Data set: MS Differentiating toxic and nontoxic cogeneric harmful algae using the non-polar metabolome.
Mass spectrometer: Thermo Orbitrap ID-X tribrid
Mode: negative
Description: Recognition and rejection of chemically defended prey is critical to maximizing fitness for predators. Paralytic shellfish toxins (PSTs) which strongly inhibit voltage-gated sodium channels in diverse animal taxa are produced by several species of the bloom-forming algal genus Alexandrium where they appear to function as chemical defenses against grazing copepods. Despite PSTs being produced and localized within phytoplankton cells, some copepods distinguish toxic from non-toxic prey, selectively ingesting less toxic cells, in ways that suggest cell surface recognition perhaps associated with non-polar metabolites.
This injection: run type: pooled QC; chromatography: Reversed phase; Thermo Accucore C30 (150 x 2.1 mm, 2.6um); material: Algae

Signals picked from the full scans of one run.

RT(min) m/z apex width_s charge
6.49 293.176 3.7e5 7 -
6.49 543.504 3.0e5 3 1
6.49 869.688 2.5e5 3 1
6.49 973.679 2.4e5 5 1
6.49 743.677 2.4e5 4 1
6.49 629.491 1.9e5 3 -
6.49 755.539 1.9e5 4 -
6.49 174.956 1.7e5 7 -
6.49 1234.044 1.6e5 3 1
6.49 876.627 1.5e5 3 1
6.49 647.635 1.4e5 4 1
6.49 481.463 1.4e5 4 -
6.49 761.703 1.2e5 7 1
6.49 1003.713 1.2e5 3 -
6.50 765.568 5.6e5 3 1
6.50 1262.037 4.7e5 3 1
6.50 1288.036 3.0e5 4 1
6.50 1062.065 2.5e5 3 1
6.50 745.599 1.9e5 3 -
6.50 825.662 1.8e5 4 -
6.50 756.542 1.5e5 3 -
6.50 967.689 1.5e5 4 1
6.50 969.704 1.4e5 6 1
6.50 749.703 1.3e5 6 1
6.50 895.704 1.3e5 3 -
6.50 691.661 1.2e5 6 -
6.50 593.082 1.1e5 7 -
6.50 1028.606 1.1e5 3 1
6.50 713.557 1.1e5 3 -
6.50 1261.040 1.1e5 3 -
6.51 809.575 5.2e5 4 1
6.51 705.677 3.9e5 4 1
6.51 877.608 2.8e5 4 1
6.51 723.578 1.9e5 3 -
6.51 825.641 1.8e5 3 -
6.51 1039.602 1.8e5 3 1
6.51 949.678 1.7e5 4 1
6.51 808.578 1.4e5 3 -
6.51 993.705 1.3e5 5 -
6.51 745.708 1.1e5 5 -
6.51 1085.645 1.0e5 2 -
6.51 667.509 1.0e5 5 -
6.51 801.662 2.8e5 3 1
6.51 951.709 2.4e5 4 1
6.51 708.547 1.9e5 2 -
6.51 799.646 1.5e5 6 1
6.51 955.545 1.4e5 3 1
6.51 715.573 1.3e5 3 -
6.51 747.724 1.1e5 6 -
6.51 922.708 1.1e5 3 -
6.51 937.700 1.0e5 2 -
6.52 675.666 5.9e5 3 1
6.52 623.573 4.7e5 3 1
6.52 961.638 2.9e5 2 1
6.52 1084.729 2.7e5 3 1
6.52 907.602 2.0e5 4 1
6.52 1099.720 1.3e5 9 -
6.52 1006.712 1.1e5 3 1
6.52 835.590 1.0e5 3 -
6.53 1331.849 1.7e5 4 1
6.53 885.683 1.3e5 3 1
6.54 1463.335 5.9e5 3 1
6.54 240.060 2.5e5 4 -
6.54 1422.344 1.3e5 3 1
6.54 1173.292 1.3e5 4 1
6.55 1388.319 3.6e5 3 1
6.55 1099.273 3.2e5 3 1
6.55 387.097 2.7e5 3 1
6.55 1509.326 2.2e5 4 1
6.55 224.028 2.0e5 3 -
6.55 1412.337 1.5e5 3 1
6.55 225.025 1.3e5 4 -
6.55 1025.254 1.1e5 4 1
6.55 1100.722 1.1e5 10 -
6.56 1358.749 3.4e5 4 1
6.56 667.878 1.9e5 5 2
6.56 1125.729 1.3e5 4 1
6.56 449.023 1.1e5 18 -
6.56 1545.365 1.0e5 2 1
6.57 1165.718 2.1e5 3 1
6.59 1022.692 3.7e5 4 1
6.60 997.699 3.5e5 4 1
6.60 1443.335 2.6e5 3 1
6.60 1441.336 1.3e5 4 1
6.61 1071.715 3.8e5 3 1
6.61 1123.747 2.8e5 5 1
6.61 204.989 1.2e5 28 -
6.61 719.692 1.2e5 8 -
6.62 1324.766 1.2e5 3 -
6.62 440.998 1.1e5 9 -
6.63 930.705 3.1e5 4 1
6.63 866.339 2.7e5 3 1
6.63 705.677 2.6e5 7 1
6.63 1061.450 1.9e5 3 -
6.63 1063.449 1.9e5 3 1
6.63 387.026 1.4e5 4 -
6.63 763.610 1.4e5 3 -
6.63 1067.763 1.1e5 3 -
6.63 299.099 4.5e5 17 -
6.63 953.713 2.7e5 4 -
6.63 999.694 2.6e5 6 1
6.63 345.104 2.4e5 11 -
6.63 737.594 1.9e5 4 -
6.63 1012.574 1.4e5 5 -
6.63 1169.919 1.3e5 2 1
6.63 1023.715 1.1e5 3 -
6.64 1372.763 3.9e5 3 1
6.64 1149.763 2.3e5 3 1
6.64 1437.887 1.8e5 5 1
6.64 927.697 1.6e5 3 1
6.64 733.708 1.2e5 8 -
6.64 897.539 1.2e5 3 1
6.65 674.886 2.8e5 3 2
6.65 1269.826 1.4e5 3 -
6.65 1451.902 1.3e5 3 -
6.66 1125.762 5.7e5 3 1
6.66 675.666 5.0e5 4 1
6.66 825.662 4.2e5 4 1
6.66 1073.731 3.2e5 4 1
6.66 1597.070 2.4e5 4 1
6.66 197.808 1.8e5 4 -
6.66 704.583 1.8e5 3 1
6.66 1232.842 1.7e5 3 1
6.66 1011.608 1.4e5 2 -
6.66 851.678 1.3e5 5 1
6.66 231.932 1.2e5 11 -
6.66 695.547 1.1e5 3 -
6.67 195.811 1.7e5 3 -
6.67 199.805 1.2e5 3 -
6.67 800.650 1.0e5 5 -
6.68 1078.710 3.4e5 4 1
6.68 1039.747 1.1e5 5 1
6.69 1174.293 2.6e5 3 1
6.69 1173.292 2.2e5 4 -
6.69 314.078 2.2e5 4 -
6.69 224.028 1.9e5 3 -
6.69 173.436 1.6e5 5 -
6.69 1248.312 1.2e5 3 -
6.69 314.082 1.2e5 4 -
6.70 240.060 2.6e5 3 -
6.70 1462.343 2.4e5 5 1
6.70 297.047 1.9e5 4 -
6.70 173.435 1.6e5 6 -
6.70 387.097 1.5e5 4 -
6.70 225.025 1.5e5 4 -
6.70 951.235 1.3e5 3 1
6.70 358.994 1.1e5 5 -
6.70 563.015 1.1e5 6 -
6.70 924.707 1.0e5 4 -
6.70 317.004 1.0e5 8 -
6.70 1620.384 1.0e5 3 1
6.71 1987.436 1.8e5 2 1
6.72 1538.355 3.5e5 3 1
6.72 799.646 2.0e5 4 -
6.72 1537.357 1.6e5 7 -
6.72 1483.943 1.6e5 3 1
6.72 1515.356 1.4e5 2 1
6.73 1182.826 3.6e5 3 1
6.73 946.692 3.2e5 4 1
6.73 724.610 1.0e5 3 -
6.74 705.576 2.7e5 3 1
6.74 1936.433 1.0e5 2 1
6.75 1045.805 2.6e5 4 1
6.75 1104.747 2.0e5 4 1
6.75 1387.966 1.3e5 3 1
6.75 1021.736 1.3e5 4 1
6.75 1282.858 1.3e5 3 1
6.75 995.720 1.2e5 3 1
6.75 1045.533 5.5e5 3 1
6.75 801.662 4.1e5 3 1
6.75 1003.713 3.0e5 3 1
6.75 856.689 2.6e5 3 1
6.75 1001.697 2.2e5 3 1
6.75 827.678 2.1e5 3 1
6.75 903.636 1.5e5 4 1
6.75 273.017 1.0e5 18 -
6.76 1409.895 3.9e5 3 1
6.76 861.683 1.5e5 4 1
6.77 887.699 2.5e5 3 1
6.77 1695.403 1.4e5 3 1
6.77 1143.735 1.0e5 4 -
6.78 1612.374 3.4e5 2 1
6.78 314.078 3.0e5 3 -
6.78 1101.762 2.7e5 3 1
6.78 1359.879 2.3e5 4 1
6.78 1611.373 2.1e5 2 -
6.78 241.057 1.8e5 3 -
6.78 224.028 1.7e5 8 -
6.78 1247.311 1.6e5 4 1
6.78 315.075 1.6e5 9 -
6.78 579.027 1.1e5 5 -
6.79 1309.863 1.3e5 4 1
6.79 951.235 1.3e5 9 1
6.79 1589.372 1.1e5 3 -
6.80 1281.832 1.9e5 3 1
6.80 905.640 1.3e5 4 -
6.80 1001.710 1.2e5 6 -
6.80 959.740 1.0e5 2 -
6.81 1059.820 1.1e5 3 1
6.82 1193.750 5.6e5 4 1
6.82 1590.375 1.7e5 4 1
6.82 689.681 1.0e5 6 -
6.83 829.693 2.2e5 3 1
6.83 805.766 1.0e5 5 -
6.84 684.547 3.6e5 2 -
6.84 717.713 3.4e5 2 1
6.84 977.710 2.1e5 8 1
6.84 747.724 1.8e5 7 1
6.84 1005.756 1.4e5 3 -
6.84 1093.719 1.4e5 3 1
6.84 509.495 1.2e5 9 -
6.84 1769.423 1.2e5 3 1
6.85 1045.532 6.7e5 3 1
6.85 1106.750 2.2e5 2 1
6.85 297.047 1.9e5 11 -
6.86 1183.768 2.9e5 3 1
6.87 1171.733 3.4e5 4 1
6.87 607.578 2.9e5 4 1
6.87 231.932 2.3e5 8 -
6.87 1322.331 2.0e5 3 1
6.87 240.060 1.9e5 4 -
6.87 387.097 1.5e5 4 -
6.87 1196.842 1.1e5 4 1
6.87 1027.725 5.9e5 6 1
6.87 1177.794 3.7e5 3 1
6.87 1335.879 2.7e5 4 1
6.87 1663.393 1.5e5 3 1
6.87 1025.254 1.5e5 4 1
6.87 1321.330 1.5e5 4 -
6.87 240.063 1.2e5 3 -
6.88 1128.781 6.1e5 3 -
6.88 1222.858 3.4e5 4 1
6.88 926.723 1.8e5 3 1
6.88 1688.394 1.1e5 5 -
6.88 1006.718 1.0e5 3 -
6.89 1006.758 1.1e5 7 1
6.90 1077.762 5.2e5 4 1
6.90 853.693 3.7e5 4 1
6.90 1053.741 2.2e5 7 1
6.90 1029.731 2.1e5 6 1
6.90 879.709 1.8e5 4 1
6.90 905.725 1.3e5 3 1
6.90 1071.701 1.3e5 3 1
6.90 1686.397 1.1e5 7 -
6.91 1106.789 1.1e5 3 1
6.92 1210.858 5.6e5 3 1
6.93 158.975 2.3e5 8 -
6.93 1397.349 1.0e5 3 1
6.94 1759.414 1.8e5 6 1
6.94 1222.909 1.5e5 3 1
6.94 1685.399 1.5e5 6 -
6.94 1031.745 1.4e5 3 -
6.94 894.370 1.3e5 2 -
6.95 1073.836 1.9e5 4 1
6.95 1099.273 1.2e5 9 -
6.96 593.082 1.0e5 6 -
6.98 1751.429 6.7e5 3 1
6.98 953.710 2.5e5 5 1
6.98 248.961 1.9e5 4 -
6.99 1262.941 2.2e5 4 1
6.99 1003.747 1.4e5 3 1
7.00 1537.901 3.9e5 3 1
7.00 1040.791 2.7e5 4 1
7.00 768.446 1.2e5 3 2
7.00 1834.433 1.1e5 4 1
7.00 1087.852 1.0e5 2 -
7.02 944.736 1.4e5 4 1
7.02 1813.428 1.1e5 3 1
7.03 1121.750 3.6e5 3 1
7.04 1825.447 4.9e5 3 1
7.04 1185.784 3.0e5 3 1
7.04 945.683 2.4e5 3 1
7.05 654.604 4.8e5 3 1
7.05 1147.766 2.8e5 4 1
7.06 1105.794 5.1e5 3 1
7.06 231.932 1.5e5 6 -
7.06 1379.897 1.3e5 3 1
7.07 1231.841 2.2e5 4 1
7.07 1028.791 2.0e5 4 1
7.08 1273.813 1.4e5 4 1
7.10 1111.768 1.5e5 4 1
7.11 1596.120 1.5e5 3 1
7.11 979.746 1.1e5 3 -
7.11 958.751 1.1e5 3 1
7.11 1034.789 4.5e5 3 1
7.11 1899.465 3.6e5 3 1
7.12 713.575 3.7e5 3 1
7.12 933.756 1.4e5 3 1
7.12 1355.897 1.2e5 3 1
7.13 609.594 2.3e5 3 1
7.14 1060.804 1.0e5 3 1
7.15 1068.822 4.7e5 4 1
7.15 1082.829 3.4e5 8 1
7.16 1060.768 1.8e5 4 1
7.16 1037.780 1.7e5 5 1
7.18 1565.931 1.5e5 3 1
7.19 981.741 4.4e5 6 1
7.19 1974.484 3.9e5 3 1
7.19 1973.484 2.0e5 3 -
7.19 955.725 1.4e5 7 1
7.24 844.595 1.6e5 3 -
7.24 1465.901 4.2e5 4 1
7.27 1624.151 3.4e5 4 1
7.27 1357.912 2.4e5 4 1
7.28 1082.838 1.7e5 8 1
7.29 1113.783 1.4e5 3 1
7.30 1433.944 1.0e5 4 1
7.32 1139.800 1.0e5 4 1
7.35 1062.820 1.7e5 3 1
7.36 248.961 3.7e5 19 -
7.42 1485.975 4.3e5 4 1
7.45 231.932 1.5e5 6 -
7.47 1569.980 1.5e5 6 1
7.48 1588.085 1.7e5 4 1
7.49 1411.959 3.6e5 4 1
7.49 1453.931 2.8e5 4 1
7.53 880.741 1.8e5 3 1
7.55 1488.054 1.5e5 4 1
7.56 1514.070 1.2e5 4 1
7.62 1477.146 1.4e5 4 1
7.63 906.777 1.0e5 3 1
7.65 1435.992 2.7e5 4 1
7.66 1502.069 1.0e5 6 1
7.67 1540.084 1.2e5 4 1
7.70 1616.116 2.1e5 3 1
7.70 1481.962 1.1e5 3 1
7.71 1019.845 2.0e5 3 1
7.71 1695.041 1.2e5 4 1
7.72 1439.991 2.0e5 4 1
7.75 1021.751 1.0e5 4 1
7.76 995.735 2.3e5 4 1
7.78 1516.085 3.7e5 4 1
7.81 1542.101 1.1e5 6 1
7.85 384.935 1.3e5 4 -
7.90 921.720 1.8e5 5 1
7.92 226.995 1.0e5 20 -
7.95 747.609 2.0e5 4 1
8.04 1644.168 1.4e5 4 1
8.05 1544.116 1.1e5 5 1
8.11 1456.029 1.6e5 6 1
8.20 384.935 1.7e5 9 -
8.21 452.923 1.4e5 6 -
8.21 158.975 1.0e5 17 -
8.27 345.104 3.5e5 8 1
8.27 257.052 2.8e5 6 -
8.29 949.751 2.0e5 5 1
8.29 419.032 1.2e5 81 -
8.29 479.091 1.4e5 8 -
8.30 355.019 1.6e5 157 -
8.31 337.029 1.0e5 99 -
8.33 323.013 1.4e5 110 -
8.39 158.975 1.4e5 6 -
8.40 452.923 3.1e5 6 -
8.41 384.935 3.1e5 6 -
8.41 520.911 1.3e5 4 -
8.43 519.027 1.2e5 179 -
8.45 875.735 1.1e5 4 1
8.46 373.010 1.9e5 179 -
8.48 257.052 2.3e5 8 -
8.49 405.017 1.5e5 157 -
8.49 303.057 1.0e5 7 -
8.51 174.956 1.2e5 92 -
8.51 273.017 1.0e5 93 -
8.52 943.761 6.2e5 4 1
8.58 300.992 1.0e5 158 -
8.60 520.911 1.5e5 6 -
8.66 358.994 1.3e5 160 -
8.79 588.897 1.2e5 6 -
8.80 520.911 2.4e5 7 -
8.81 452.923 4.7e5 7 -
8.81 316.948 4.3e5 51 -
8.81 384.935 4.2e5 8 -
8.81 158.975 1.3e5 18 -
8.85 469.030 1.4e5 158 -
8.86 192.989 1.3e5 109 -
8.87 903.766 1.1e5 4 1
8.88 180.973 4.0e5 11 -
8.88 345.104 3.6e5 8 1
8.89 257.052 2.7e5 6 -
8.89 405.071 1.2e5 9 -
8.89 479.091 1.2e5 9 -
8.91 501.036 1.0e5 142 -
8.99 510.882 1.3e5 18 -
8.99 619.020 1.0e5 170 -
9.00 384.935 3.9e5 21 -
9.00 374.906 1.1e5 19 -
9.01 259.002 1.4e5 94 -
9.02 656.885 1.2e5 7 -
9.03 473.005 1.2e5 174 -
9.04 442.894 1.5e5 18 -
9.05 578.868 1.1e5 8 -
9.14 452.923 4.7e5 20 -
9.18 158.975 1.6e5 18 -
9.20 588.897 2.4e5 17 -
9.21 520.911 3.4e5 18 -
9.21 306.919 1.2e5 19 -
9.21 280.986 1.0e5 21 -
9.21 241.011 1.0e5 87 -
9.28 257.052 1.4e5 9 -
9.28 451.039 1.1e5 108 -
